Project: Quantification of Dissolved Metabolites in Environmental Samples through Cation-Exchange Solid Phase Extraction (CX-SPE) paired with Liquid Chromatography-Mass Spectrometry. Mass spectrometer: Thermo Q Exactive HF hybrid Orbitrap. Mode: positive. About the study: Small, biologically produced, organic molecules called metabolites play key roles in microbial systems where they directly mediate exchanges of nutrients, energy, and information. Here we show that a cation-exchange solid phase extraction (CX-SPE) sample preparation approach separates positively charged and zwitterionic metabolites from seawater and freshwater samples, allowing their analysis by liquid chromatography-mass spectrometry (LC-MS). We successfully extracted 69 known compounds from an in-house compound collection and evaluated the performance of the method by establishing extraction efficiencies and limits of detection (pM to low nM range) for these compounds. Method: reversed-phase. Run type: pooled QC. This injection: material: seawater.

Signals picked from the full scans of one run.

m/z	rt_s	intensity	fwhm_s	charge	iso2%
169.046	38	2.7e6	1	-	-
141.001	38	2.7e6	2	-	-
154.990	38	2.5e6	1	-	-
172.956	38	2.5e6	2	-	-
168.016	38	2.4e6	1	-	-
328.946	38	2.4e6	1	-	-
274.993	38	2.3e6	1	-	-
208.506	38	2.2e6	1	-	-
186.943	38	2.0e6	1	-	-
160.007	38	2.0e6	1	-	-
102.510	38	2.0e6	1	-	-
272.998	38	1.9e6	1	-	-
172.018	38	1.9e6	1	-	-
116.977	38	1.8e6	1	-	-
218.990	38	1.6e6	1	-	-
235.993	38	1.5e6	1	-	-
219.987	38	1.4e6	1	-	-
267.955	38	1.4e6	1	-	-
113.964	38	1.3e6	2	-	-
115.516	38	1.3e6	1	-	-
112.018	38	1.3e6	1	-	-
223.037	38	1.3e6	1	-	-
139.988	38	1.2e6	1	-	-
305.963	38	1.1e6	1	-	-
273.904	38	1.1e6	1	-	-
239.984	38	1.1e6	1	-	-
330.941	38	1.0e6	1	-	-
331.962	38	1.0e6	1	-	-
294.931	38	9.7e5	1	-	-
216.997	38	9.6e5	1	-	-
180.045	38	8.4e5	1	-	-
103.508	38	8.4e5	2	-	-
212.074	38	8.3e5	2	-	-
345.086	38	7.9e5	1	-	-
213.983	38	7.8e5	2	-	-
296.928	38	7.7e5	1	-	-
225.973	38	7.5e5	1	-	-
152.033	38	7.3e5	1	-	-
233.960	38	2.1e7	1	1	42
182.033	38	1.6e7	1	-	-
